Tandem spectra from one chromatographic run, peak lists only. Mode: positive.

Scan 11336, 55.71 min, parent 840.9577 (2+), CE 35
717.1228 249 | 747.1092 384 | 787.3626 208 | 813.7784 221 | 831.6468 327 | 882.4549 260 | 888.0833 209 | 892.3069 189 | 909.0845 316 | 919.7393 593 | 931.0457 259 | 932.6021 394 | 939.4850 969 | 941.2132 179 | 954.2150 185 | 957.8255 256 | 959.5579 999 | 998.6477 740 | 1174.4036 472 | 1198.4452 451 | 1247.0679 203 | 1328.3660 292

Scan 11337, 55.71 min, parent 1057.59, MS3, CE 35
342.2681 52 | 427.3773 58 | 453.1212 149 | 455.4230 134 | 472.5027 88 | 475.3817 143 | 538.1274 83 | 565.4803 72 | 566.1993 149 | 583.4050 915 | 585.3244 52 | 791.5394 61 | 809.5656 243 | 862.9523 43 | 880.4636 271 | 890.6030 71 | 891.5050 89 | 908.5054 999 | 926.5342 42 | 960.4178 97 | 1039.7383 84 | 1040.6393 41

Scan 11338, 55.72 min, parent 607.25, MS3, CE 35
409.1420 62 | 413.2620 128 | 480.2393 57 | 508.2255 999 | 579.2582 96

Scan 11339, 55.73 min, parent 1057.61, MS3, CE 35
342.2083 36 | 375.3842 42 | 424.9922 65 | 427.1315 39 | 453.2546 242 | 455.3879 99 | 472.4376 87 | 475.4251 58 | 522.3837 49 | 566.0602 262 | 568.4989 65 | 583.4045 921 | 714.3964 76 | 791.5188 47 | 798.4697 39 | 809.5848 404 | 863.3982 48 | 880.6670 236 | 891.4768 70 | 908.5913 999 | 1039.5499 216 | 1040.5417 57

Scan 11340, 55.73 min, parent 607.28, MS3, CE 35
409.1682 44 | 413.3668 135 | 480.2105 66 | 508.2108 999 | 579.3851 107 | 589.4210 32

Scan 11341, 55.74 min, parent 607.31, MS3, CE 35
251.1252 24 | 296.3073 22 | 367.3807 28 | 409.0875 54 | 413.2604 197 | 480.2504 102 | 489.9860 22 | 508.2686 999 | 578.9254 50 | 579.5689 133

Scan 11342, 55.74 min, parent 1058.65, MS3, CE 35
427.5368 50 | 453.2936 116 | 454.2884 125 | 455.4426 137 | 472.5050 118 | 515.6266 98 | 565.2097 103 | 567.4120 53 | 583.6583 348 | 584.5074 286 | 585.1975 110 | 586.2168 51 | 652.5228 51 | 762.8120 48 | 764.6096 52 | 782.8047 75 | 809.5535 131 | 810.6127 513 | 812.3148 88 | 881.6968 230 | 909.4471 999 | 927.6343 71

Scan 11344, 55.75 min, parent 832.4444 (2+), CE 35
409.2060 31 | 475.3928 64 | 508.2155 160 | 509.2961 24 | 583.5156 44 | 603.4254 26 | 607.2692 800 | 608.3466 133 | 758.0350 160 | 908.5880 143 | 909.6025 28 | 1057.6578 999 | 1058.7185 236 | 1061.5160 46 | 1156.5953 102 | 1157.7172 39 | 1188.8738 20 | 1189.5413 47 | 1255.7722 28

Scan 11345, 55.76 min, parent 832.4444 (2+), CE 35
475.3517 72 | 508.2546 269 | 579.5342 61 | 607.3338 979 | 608.3469 662 | 609.3227 322 | 749.6061 86 | 758.8061 178 | 791.4587 54 | 818.1174 60 | 908.4863 97 | 909.7985 135 | 910.6196 92 | 927.7962 103 | 1057.6161 450 | 1058.6117 999 | 1059.6820 952 | 1062.4497 77 | 1158.4532 122 | 1190.2196 145 | 1191.2095 68 | 1256.1796 54

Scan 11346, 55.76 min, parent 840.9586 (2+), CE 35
783.8409 471 | 790.9225 439 | 814.3023 294 | 875.3423 286 | 881.0636 267 | 909.5574 262 | 916.1355 284 | 919.7689 439 | 921.9428 360 | 928.7462 258 | 933.6752 267 | 939.4023 999 | 947.5608 299 | 950.6024 523 | 951.7979 323 | 970.5944 419 | 1047.5227 299 | 1136.8074 378 | 1142.4803 371 | 1169.4067 230 | 1173.9928 218 | 1505.1749 247

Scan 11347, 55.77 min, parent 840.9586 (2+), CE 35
475.1153 178 | 526.4203 162 | 625.4429 141 | 635.4965 319 | 654.2691 266 | 666.9750 174 | 757.6348 187 | 795.4926 258 | 809.7309 619 | 818.6327 675 | 820.2827 265 | 823.9183 999 | 858.3019 476 | 889.6856 177 | 911.0488 158 | 922.4360 728 | 939.5287 517 | 942.1833 267 | 968.6624 268 | 997.6489 235 | 1010.6741 319 | 1081.7542 513

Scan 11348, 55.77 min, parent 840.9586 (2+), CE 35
401.5317 248 | 462.2022 454 | 665.4088 272 | 725.8978 689 | 758.1677 666 | 770.3887 260 | 777.6623 589 | 796.3734 515 | 803.1967 444 | 804.2993 280 | 823.3708 344 | 832.4875 267 | 833.4216 579 | 895.8904 890 | 917.5220 699 | 925.7002 458 | 968.7021 999 | 1006.9907 215 | 1048.6958 641 | 1087.8606 261 | 1123.8021 221 | 1154.3955 714

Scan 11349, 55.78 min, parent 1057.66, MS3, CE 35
342.1356 59 | 409.3703 69 | 424.7274 44 | 425.3486 117 | 453.1953 136 | 455.4506 141 | 472.3784 84 | 538.2516 57 | 555.2612 44 | 565.2557 55 | 566.3226 149 | 583.4678 999 | 585.4603 73 | 603.2976 50 | 681.1095 44 | 791.3878 47 | 809.5111 122 | 880.6488 202 | 891.7030 72 | 908.6014 949 | 1039.4285 59 | 1040.4735 54

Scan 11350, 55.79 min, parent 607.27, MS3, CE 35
296.1830 21 | 409.1234 59 | 413.2835 142 | 480.1415 81 | 508.2238 999 | 579.2581 91

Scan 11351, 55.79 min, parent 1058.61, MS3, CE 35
338.4603 166 | 425.3998 438 | 452.2341 203 | 455.3920 433 | 473.5267 184 | 487.2645 353 | 555.5820 145 | 566.4257 156 | 567.6272 355 | 583.3553 260 | 584.4724 999 | 585.3416 231 | 714.5302 167 | 716.2403 130 | 764.5463 129 | 795.2911 110 | 809.5463 145 | 810.4542 216 | 882.4907 234 | 909.0521 442 | 909.9332 129 | 979.1990 107

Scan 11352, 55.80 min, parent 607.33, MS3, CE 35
171.2976 29 | 296.2752 74 | 409.0583 107 | 411.5024 67 | 413.2086 215 | 462.0465 50 | 480.1647 103 | 508.2921 999 | 579.2596 241 | 589.5504 23 | 603.1330 26

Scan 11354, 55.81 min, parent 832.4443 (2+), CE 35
409.2592 42 | 475.2119 85 | 508.1783 259 | 509.3867 72 | 510.2140 67 | 607.2889 965 | 608.3183 689 | 609.4551 201 | 758.4971 280 | 908.6588 75 | 909.7012 134 | 910.5803 62 | 1057.6245 598 | 1058.6423 999 | 1059.5992 588 | 1063.2214 41 | 1156.6119 47 | 1157.7711 61 | 1158.6520 87 | 1190.5105 82 | 1191.4647 76 | 1256.5402 59

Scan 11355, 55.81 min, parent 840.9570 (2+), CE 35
562.7630 410 | 727.1626 588 | 761.2321 272 | 783.1387 734 | 788.4610 615 | 818.7247 876 | 822.5840 765 | 831.5301 261 | 859.4889 397 | 877.5976 292 | 890.4614 999 | 895.2159 526 | 905.7793 813 | 913.8002 347 | 919.4870 917 | 939.5767 765 | 950.7747 482 | 989.3715 990 | 1011.0308 636 | 1080.0901 238 | 1246.8500 580 | 1438.3041 226

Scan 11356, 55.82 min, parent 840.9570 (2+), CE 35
705.1443 264 | 776.0443 343 | 814.4481 514 | 815.9831 276 | 816.8113 324 | 822.1096 534 | 827.0438 175 | 830.8517 234 | 854.7664 233 | 864.3036 259 | 884.6946 195 | 910.1985 190 | 939.7758 999 | 944.9278 347 | 959.4959 536 | 970.9258 192 | 972.1420 393 | 1055.8580 212 | 1092.3892 218 | 1152.4435 489 | 1174.0193 651 | 1265.6803 218

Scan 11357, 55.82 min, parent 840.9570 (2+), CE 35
732.7851 258 | 734.7143 341 | 757.7821 326 | 823.9570 213 | 870.3812 162 | 887.8162 260 | 914.1789 294 | 919.0141 168 | 920.0086 369 | 920.6827 181 | 934.2457 185 | 950.8074 323 | 954.4557 682 | 956.0722 237 | 956.9759 330 | 959.8113 999 | 1024.1659 240 | 1046.8064 179 | 1055.8961 537 | 1057.7419 248 | 1179.2261 405 | 1487.9794 308

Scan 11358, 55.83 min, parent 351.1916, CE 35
119.9740 137 | 131.9713 27 | 157.9723 38 | 166.0832 999 | 186.0212 185 | 191.9975 84 | 220.0256 369 | 333.0520 141

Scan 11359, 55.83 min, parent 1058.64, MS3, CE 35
419.5079 85 | 455.3842 96 | 456.5496 91 | 472.6683 90 | 473.3990 79 | 538.4561 205 | 539.5046 76 | 566.2042 187 | 567.5421 185 | 583.5526 587 | 584.5568 762 | 682.5812 228 | 792.9161 198 | 809.1711 136 | 810.5615 175 | 863.6868 86 | 864.5204 113 | 881.7166 91 | 909.4558 999 | 941.1895 102 | 961.3577 178 | 1041.8877 487

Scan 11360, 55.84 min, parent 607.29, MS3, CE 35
266.1917 21 | 379.1919 34 | 409.0098 59 | 413.3127 98 | 480.2911 75 | 508.2723 999 | 579.2856 96 | 589.5220 29

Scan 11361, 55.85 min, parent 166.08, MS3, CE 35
120.0404 999 | 148.9662 97

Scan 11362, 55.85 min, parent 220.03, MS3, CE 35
147.9722 29 | 192.1109 999

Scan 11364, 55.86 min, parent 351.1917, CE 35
120.0806 124 | 132.0839 31 | 158.0679 65 | 165.9683 999 | 185.9476 281 | 192.0525 90 | 220.0113 512 | 333.0538 153

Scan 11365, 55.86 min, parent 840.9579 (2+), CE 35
752.5189 160 | 778.4799 173 | 795.5797 200 | 796.4796 252 | 797.5880 202 | 804.2826 186 | 814.8085 324 | 824.2823 319 | 856.5724 161 | 892.7975 291 | 894.0762 180 | 936.6355 519 | 939.8784 399 | 950.8567 151 | 953.5920 358 | 954.7510 152 | 959.5707 999 | 967.9315 237 | 971.5610 590 | 1149.2336 496 | 1174.0356 356 | 1174.7557 208

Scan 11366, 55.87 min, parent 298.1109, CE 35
132.9524 33 | 166.0425 999 | 250.1911 85 | 252.0081 158 | 269.7193 21 | 279.9213 208

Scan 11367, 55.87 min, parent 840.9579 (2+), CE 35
568.0688 199 | 574.3066 170 | 674.3102 302 | 744.5579 310 | 745.8259 172 | 795.4240 719 | 800.8062 209 | 824.4417 243 | 863.9150 350 | 884.7051 237 | 939.9197 999 | 940.5718 802 | 943.1313 651 | 951.2358 233 | 960.1251 971 | 980.0488 335 | 1023.3707 401 | 1034.4783 260 | 1170.1704 223 | 1174.9158 410 | 1199.3860 283 | 1200.3865 299

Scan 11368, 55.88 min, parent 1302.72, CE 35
446.4204 121 | 571.1277 105 | 637.9075 101 | 691.5366 144 | 692.7938 112 | 715.3759 128 | 736.4863 108 | 737.2616 152 | 764.3563 106 | 1030.7339 145 | 1045.1035 400 | 1152.1262 224 | 1172.8604 106 | 1174.8618 109 | 1199.3728 271 | 1203.0720 114 | 1222.6272 155 | 1252.4304 159 | 1269.0321 126 | 1279.4580 999 | 1285.4506 886 | 1288.6650 225

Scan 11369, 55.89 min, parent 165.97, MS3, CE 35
120.0449 999 | 148.9735 82

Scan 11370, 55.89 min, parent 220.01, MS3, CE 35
192.1067 999

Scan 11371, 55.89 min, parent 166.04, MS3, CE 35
120.0266 999 | 148.8984 115

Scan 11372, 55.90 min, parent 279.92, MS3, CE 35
120.0160 34 | 159.0436 21 | 204.1257 35 | 207.0113 57 | 232.1511 58 | 234.1001 23 | 252.0493 999

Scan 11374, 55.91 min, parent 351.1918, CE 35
120.0261 105 | 131.9960 31 | 158.0913 52 | 165.9971 999 | 185.9472 237 | 192.0987 135 | 219.9751 687 | 333.1514 154

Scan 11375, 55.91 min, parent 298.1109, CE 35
132.9361 31 | 150.0170 21 | 166.0914 999 | 250.1213 85 | 252.0331 185 | 280.0175 273

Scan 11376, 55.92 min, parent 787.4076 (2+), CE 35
511.1802 266 | 527.2080 264 | 536.2039 112 | 589.1049 79 | 658.5554 138 | 736.4068 151 | 752.8331 150 | 769.7853 999 | 770.4815 559 | 811.7208 235 | 812.5785 421 | 839.4699 453 | 842.8963 419 | 857.9230 743 | 860.8030 781 | 895.3591 118 | 960.5428 199

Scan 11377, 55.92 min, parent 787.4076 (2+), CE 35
302.2236 234 | 416.2951 134 | 551.1899 373 | 679.1324 330 | 722.2519 121 | 758.9056 124 | 775.9196 228 | 777.0203 119 | 838.6016 192 | 857.6147 134 | 861.9564 125 | 895.4988 641 | 900.9208 127 | 946.3736 233 | 1012.5464 116 | 1023.5585 581 | 1045.4141 696 | 1057.2130 210 | 1158.5519 999 | 1159.5547 126 | 1186.5454 190 | 1272.4950 763

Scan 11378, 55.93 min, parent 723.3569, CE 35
373.2723 999 | 591.1907 67 | 592.1591 25 | 618.6112 23 | 681.3085 34 | 688.8229 28 | 691.6037 22 | 696.5363 21 | 698.0689 40 | 700.7059 31 | 705.5783 24 | 714.2952 28

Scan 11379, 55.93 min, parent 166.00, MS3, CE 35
120.0150 999 | 148.9192 109

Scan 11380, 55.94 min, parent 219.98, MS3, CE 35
148.2230 43 | 192.0094 999

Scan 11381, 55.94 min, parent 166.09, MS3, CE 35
119.9471 999 | 148.3493 25 | 149.0172 86

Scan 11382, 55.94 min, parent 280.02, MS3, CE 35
119.7621 44 | 149.0886 24 | 185.9389 21 | 203.9976 27 | 232.2933 35 | 252.0428 999 | 262.2557 24

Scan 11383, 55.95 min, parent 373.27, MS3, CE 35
188.0870 621 | 214.1483 70 | 225.0393 50 | 226.1057 776 | 242.2509 42 | 260.2116 999 | 311.3231 25 | 337.3947 30

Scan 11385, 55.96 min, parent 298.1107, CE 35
132.8875 42 | 149.9667 24 | 166.0898 999 | 250.1697 149 | 252.1047 265 | 279.9277 428

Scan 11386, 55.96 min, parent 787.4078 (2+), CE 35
302.1143 286 | 416.2331 249 | 529.3824 98 | 551.1761 334 | 628.1652 223 | 679.3154 451 | 736.2158 100 | 758.2889 80 | 777.0395 97 | 851.0410 87 | 860.8978 141 | 866.3645 75 | 869.8605 95 | 878.3550 75 | 895.5477 769 | 912.9844 83 | 946.3929 390 | 1023.5589 604 | 1045.3047 518 | 1158.3777 999 | 1272.3102 739 | 1273.2194 91

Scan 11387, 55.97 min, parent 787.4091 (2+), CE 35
363.1378 164 | 447.3780 100 | 528.4116 266 | 636.7796 83 | 641.5379 115 | 643.1913 624 | 671.3463 663 | 672.0897 490 | 712.8480 378 | 769.5167 367 | 770.3506 126 | 772.9092 178 | 774.5462 129 | 832.4088 999 | 846.9457 741 | 1004.4392 121 | 1007.1814 313 | 1075.4615 589 | 1158.3606 480 | 1246.7157 200 | 1272.2236 200 | 1424.7693 119

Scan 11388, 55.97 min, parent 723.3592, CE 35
373.2831 999 | 478.2665 26 | 591.1986 24 | 680.2198 22 | 684.3043 24 | 687.7698 24 | 688.8690 26 | 696.8859 56 | 704.2719 46 | 708.9461 26 | 712.8323 24

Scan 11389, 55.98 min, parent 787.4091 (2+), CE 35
302.1097 308 | 416.2203 363 | 529.0614 167 | 551.0380 281 | 552.1846 209 | 628.3153 320 | 679.1957 517 | 680.3149 391 | 737.1036 152 | 879.2105 173 | 895.4214 790 | 896.6042 674 | 946.3439 328 | 947.4387 390 | 1023.7083 506 | 1024.6033 606 | 1045.4955 506 | 1046.4839 464 | 1158.4138 767 | 1159.4287 999 | 1272.3213 343 | 1273.4663 669

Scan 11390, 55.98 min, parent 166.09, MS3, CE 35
119.9426 999 | 148.9901 95

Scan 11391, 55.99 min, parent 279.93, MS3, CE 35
119.9562 46 | 203.9023 60 | 223.5817 28 | 252.0044 999

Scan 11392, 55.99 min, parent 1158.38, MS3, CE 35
405.1949 293 | 521.7164 450 | 819.9460 999 | 946.0240 251

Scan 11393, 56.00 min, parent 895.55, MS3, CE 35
325.2825 63 | 337.1919 36 | 338.4185 25 | 365.6530 145 | 399.0614 123 | 416.2963 548 | 418.5301 111 | 423.5553 42 | 436.4434 193 | 447.5281 63 | 464.2280 212 | 532.1340 210 | 549.2816 110 | 559.2256 102 | 566.6777 135 | 577.3215 999 | 594.3268 230 | 860.3588 28

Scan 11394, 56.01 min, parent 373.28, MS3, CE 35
153.9788 26 | 188.0566 556 | 207.1597 21 | 208.0034 43 | 213.9114 49 | 226.1488 568 | 242.0529 108 | 260.0627 999 | 311.1780 78

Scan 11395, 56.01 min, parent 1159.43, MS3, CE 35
478.3430 80 | 608.3938 68 | 664.3995 105 | 736.5346 26 | 771.6283 482 | 824.3506 94 | 892.8643 79 | 929.4843 100 | 946.6707 370 | 973.6398 114 | 979.1721 116 | 1028.2839 91 | 1045.4855 999 | 1113.5642 127 | 1141.0433 303

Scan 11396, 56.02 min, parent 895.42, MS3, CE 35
285.1622 91 | 302.1731 62 | 348.4849 49 | 364.8749 123 | 367.2988 167 | 416.4739 252 | 450.4182 135 | 451.8828 178 | 464.1950 338 | 479.9118 124 | 512.3121 47 | 532.3256 295 | 549.3133 111 | 577.4158 999 | 594.4066 525 | 674.7057 124 | 696.2633 52

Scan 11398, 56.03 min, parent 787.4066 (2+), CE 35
416.2857 120 | 559.7139 359 | 628.4418 154 | 644.7000 107 | 727.9226 250 | 736.5850 130 | 750.2853 124 | 775.6620 263 | 809.4986 579 | 847.5176 535 | 854.7482 928 | 857.5854 999 | 860.6263 375 | 869.7811 720 | 891.6235 135 | 895.8663 691 | 956.4446 290 | 968.2051 581 | 1135.0186 270 | 1158.5884 367 | 1210.7629 113 | 1385.2247 187

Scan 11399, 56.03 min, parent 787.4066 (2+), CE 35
302.2697 370 | 416.2185 314 | 529.2745 94 | 551.0715 334 | 628.2186 303 | 679.2397 214 | 736.4958 73 | 755.9955 80 | 838.8067 108 | 856.2358 84 | 857.9595 177 | 895.5223 579 | 946.3720 329 | 1006.5778 74 | 1023.6053 575 | 1045.4700 575 | 1046.4360 97 | 1158.4175 999 | 1159.5212 120 | 1186.6890 101 | 1272.3885 826 | 1273.7032 162

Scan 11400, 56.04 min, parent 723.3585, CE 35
373.2699 999 | 688.9191 30 | 691.6343 22 | 697.2405 24 | 711.6039 33

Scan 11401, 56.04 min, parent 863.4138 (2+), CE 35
552.6111 197 | 574.0552 272 | 620.1288 237 | 700.6642 376 | 778.7049 358 | 800.7144 478 | 808.5639 208 | 812.3906 181 | 841.1943 351 | 846.7654 252 | 847.4176 192 | 885.3087 518 | 898.1430 206 | 923.2044 356 | 924.3771 222 | 971.6257 688 | 1033.5857 194 | 1078.6603 347 | 1116.1572 231 | 1123.4565 215 | 1152.5378 999 | 1497.6300 839

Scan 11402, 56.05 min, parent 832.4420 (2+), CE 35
244.6134 168 | 455.4204 142 | 489.3763 999 | 526.6649 107 | 554.5081 251 | 560.2936 328 | 588.2986 149 | 701.5561 606 | 734.6823 131 | 778.6768 130 | 794.2656 128 | 805.3662 164 | 812.0260 153 | 891.7042 223 | 895.2467 439 | 925.1568 206 | 945.0273 115 | 953.3502 108 | 965.9662 107 | 975.8435 155 | 1031.7238 249 | 1661.7078 148

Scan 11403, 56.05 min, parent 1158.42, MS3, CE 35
403.3062 383 | 420.3315 512 | 671.6113 238 | 736.2897 999 | 1019.6368 510

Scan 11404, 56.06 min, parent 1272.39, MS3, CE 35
392.2660 999 | 650.5046 418

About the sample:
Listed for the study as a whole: food metagenome, blank sample
Instrument: LTQ-FT (Thermo Fisher Scientific)
This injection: organism: food metagenome; food: Cheese (Parmesan)
Study: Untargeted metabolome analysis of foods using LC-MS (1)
